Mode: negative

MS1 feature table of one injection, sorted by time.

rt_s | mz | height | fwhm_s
900 | 1067.529 | 1.7e4 | 7
900 | 1091.787 | 1.6e4 | 7
900 | 1067.332 | 1.5e4 | 7
900 | 1067.988 | 1.4e4 | 13
900 | 958.634 | 1.4e4 | 16
900 | 874.661 | 1.2e4 | 18
900 | 1204.927 | 1.2e4 | 30
900 | 1130.832 | 1.2e4 | 10
900 | 1190.852 | 1.1e4 | 10
902 | 1150.950 | 1.3e5 | 13
902 | 1091.135 | 1.1e5 | 7
902 | 1091.020 | 1.0e5 | 10
902 | 1091.067 | 6.4e4 | 12
902 | 1091.179 | 2.6e4 | 10
902 | 1066.406 | 2.4e4 | 8
902 | 1192.833 | 1.7e4 | 12
902 | 1091.827 | 1.7e4 | 7
902 | 1091.219 | 1.7e4 | 7
902 | 1188.911 | 1.6e4 | 18
902 | 1091.257 | 1.5e4 | 7
902 | 1092.596 | 1.2e4 | 7
902 | 1093.261 | 1.2e4 | 7
902 | 1091.374 | 1.1e4 | 7
904 | 875.662 | 6.0e4 | 12
904 | 1126.905 | 4.5e4 | 8
904 | 1092.103 | 3.2e4 | 12
904 | 1075.026 | 1.4e4 | 13
904 | 1232.951 | 1.1e4 | 13
904 | 1240.995 | 1.1e4 | 8
905 | 1111.914 | 2.1e5 | 18
905 | 1108.939 | 2.0e5 | 12
905 | 1137.930 | 1.8e5 | 18
905 | 1134.955 | 1.7e5 | 16
905 | 1208.899 | 3.8e4 | 20
905 | 792.675 | 3.8e4 | 18
905 | 1206.944 | 2.7e4 | 16
905 | 1234.918 | 2.6e4 | 18
905 | 852.695 | 2.5e4 | 36
905 | 715.514 | 1.7e4 | 10
905 | 1069.860 | 1.4e4 | 20
905 | 703.007 | 1.3e4 | 7
907 | 810.684 | 9.0e4 | 46
907 | 886.702 | 5.4e4 | 8
907 | 986.666 | 4.7e4 | 10
907 | 863.659 | 3.2e4 | 74
907 | 848.660 | 2.2e4 | 13
907 | 729.023 | 1.1e4 | 7
909 | 1163.942 | 1.9e4 | 18
909 | 1166.853 | 1.2e4 | 20
909 | 741.528 | 1.2e4 | 8
909 | 862.613 | 1.0e4 | 10
910 | 1130.925 | 1.7e5 | 18
910 | 814.650 | 6.0e4 | 71
910 | 841.683 | 5.9e4 | 10
910 | 840.697 | 5.9e4 | 8
910 | 1238.914 | 3.9e4 | 12
910 | 1170.929 | 3.8e4 | 10
910 | 1227.911 | 3.3e4 | 18
910 | 1120.896 | 3.0e4 | 12
910 | 1164.955 | 2.8e4 | 10
910 | 1160.939 | 2.3e4 | 10
910 | 903.696 | 2.1e4 | 10
910 | 1149.934 | 1.8e4 | 12
910 | 981.838 | 1.6e4 | 10
910 | 1007.854 | 1.4e4 | 8
912 | 890.822 | 1.3e5 | 10
912 | 1041.860 | 1.1e5 | 10
912 | 1023.849 | 5.6e4 | 12
912 | 1049.867 | 3.5e4 | 10
912 | 794.657 | 2.9e4 | 12
912 | 830.801 | 1.1e4 | 7
914 | 1113.922 | 1.1e5 | 18
914 | 1067.877 | 9.3e4 | 10
914 | 1088.946 | 4.2e4 | 10
914 | 1100.946 | 3.2e4 | 20
914 | 1123.956 | 3.0e4 | 12
914 | 1210.897 | 2.9e4 | 23
914 | 1148.968 | 1.7e4 | 15
915 | 1083.871 | 2.1e5 | 10
915 | 1062.932 | 1.1e5 | 8
915 | 1109.887 | 1.0e5 | 10
915 | 1194.969 | 4.7e4 | 13
915 | 1220.982 | 2.9e4 | 8
915 | 1086.848 | 2.4e4 | 10
915 | 854.711 | 2.2e4 | 20
915 | 891.647 | 1.4e4 | 8
918 | 937.812 | 3.9e4 | 10
918 | 1222.906 | 1.4e4 | 18
920 | 1152.964 | 1.5e5 | 11
920 | 1093.149 | 1.5e5 | 8
920 | 1144.969 | 5.7e4 | 13
920 | 1174.942 | 5.7e4 | 13
920 | 1093.194 | 2.7e4 | 10
920 | 1190.925 | 2.3e4 | 25
920 | 1207.969 | 1.9e4 | 16
920 | 1094.389 | 1.7e4 | 7
920 | 1093.802 | 1.6e4 | 7
920 | 1093.842 | 1.6e4 | 7
920 | 1093.689 | 1.3e4 | 7
920 | 1098.954 | 1.3e4 | 11
920 | 1094.459 | 1.3e4 | 7
920 | 1094.651 | 1.2e4 | 7
920 | 1094.498 | 1.2e4 | 7
920 | 1094.535 | 1.2e4 | 7
920 | 1094.574 | 1.1e4 | 7
920 | 1094.729 | 1.0e4 | 7
922 | 1181.956 | 1.8e5 | 13
922 | 1172.927 | 5.2e4 | 13
922 | 1178.979 | 3.3e4 | 13
922 | 1185.961 | 3.2e4 | 13
922 | 1098.893 | 2.0e4 | 21
922 | 1093.271 | 1.5e4 | 10
922 | 1220.862 | 1.5e4 | 11
922 | 1148.861 | 1.4e4 | 26
922 | 1093.388 | 1.3e4 | 7
923 | 1094.119 | 2.6e4 | 13
923 | 1234.968 | 2.3e4 | 11
923 | 1192.869 | 1.8e4 | 25
925 | 1102.964 | 1.5e5 | 11
925 | 1162.986 | 4.3e4 | 11
925 | 1128.978 | 2.1e4 | 18
925 | 1208.977 | 2.0e4 | 16
927 | 1136.970 | 1.5e5 | 10
927 | 1165.961 | 6.7e4 | 10
927 | 1236.933 | 4.8e4 | 11
927 | 1191.973 | 1.2e4 | 18
928 | 868.692 | 1.6e4 | 61
928 | 1192.979 | 1.5e4 | 16
930 | 1153.927 | 6.0e4 | 10
930 | 771.629 | 1.1e4 | 48
932 | 1106.958 | 1.8e5 | 13
932 | 1096.962 | 6.7e4 | 21
932 | 1132.973 | 6.5e4 | 15
932 | 1169.959 | 6.1e4 | 20
932 | 1159.960 | 3.4e4 | 21
932 | 1132.873 | 2.0e4 | 13
932 | 1009.870 | 1.8e4 | 11
932 | 1035.885 | 1.3e4 | 11
933 | 1051.881 | 2.2e4 | 13
933 | 1198.947 | 1.8e4 | 13
933 | 834.648 | 1.5e4 | 13
933 | 802.658 | 1.2e4 | 15
935 | 1069.891 | 9.5e4 | 11
935 | 918.854 | 2.2e4 | 10
935 | 1077.896 | 1.7e4 | 10
935 | 1148.926 | 1.5e4 | 13
937 | 1079.955 | 8.6e4 | 21
937 | 1095.908 | 6.2e4 | 11
937 | 1115.904 | 1.8e4 | 11
937 | 1116.976 | 1.8e4 | 8
938 | 1137.920 | 5.6e4 | 13
938 | 1090.961 | 3.4e4 | 7
938 | 1153.963 | 1.9e4 | 20
938 | 1223.000 | 1.8e4 | 15
940 | 312.853 | 4.7e4 | 11
941 | 1173.005 | 4.9e4 | 13
943 | 1209.987 | 8.3e4 | 11
943 | 965.844 | 7.2e4 | 10
943 | 1236.002 | 1.7e4 | 15
943 | 1207.011 | 1.5e4 | 13
945 | 1183.971 | 1.4e5 | 11
945 | 1180.993 | 2.3e4 | 15
948 | 1157.011 | 3.6e4 | 11
948 | 1200.957 | 2.8e4 | 13
948 | 1220.008 | 1.7e4 | 11
950 | 1130.996 | 9.6e4 | 10
950 | 1193.992 | 4.9e4 | 11
950 | 1191.017 | 2.6e4 | 10
951 | 1104.979 | 7.0e4 | 11
951 | 1167.975 | 3.7e4 | 13
951 | 1165.001 | 1.9e4 | 13
951 | 1181.962 | 1.6e4 | 8
951 | 902.858 | 1.2e4 | 12
955 | 1224.004 | 1.7e4 | 13
956 | 1161.006 | 5.3e4 | 13
956 | 1186.988 | 1.8e4 | 23
956 | 1124.992 | 1.3e4 | 21
958 | 1134.990 | 8.4e4 | 12
958 | 1160.904 | 5.3e4 | 13
958 | 1086.888 | 4.5e4 | 13
958 | 1112.905 | 3.7e4 | 12
958 | 1197.988 | 2.7e4 | 13
959 | 875.705 | 1.1e4 | 54
959 | 1105.927 | 1.1e4 | 15
959 | 1079.912 | 1.1e4 | 13
961 | 1097.923 | 4.8e4 | 12
961 | 1123.938 | 3.7e4 | 12
961 | 1226.979 | 1.0e4 | 16
963 | 1136.904 | 3.0e4 | 13
963 | 1145.011 | 1.9e4 | 12
963 | 1107.992 | 1.3e4 | 10
963 | 715.039 | 1.2e4 | 13
963 | 1118.990 | 1.1e4 | 12
964 | 1165.949 | 3.2e4 | 13
969 | 1175.022 | 2.0e5 | 11
969 | 1238.018 | 6.4e4 | 11
969 | 1201.035 | 2.0e4 | 13
971 | 1212.002 | 9.4e4 | 12
971 | 993.875 | 4.3e4 | 12
971 | 1209.023 | 1.6e4 | 18
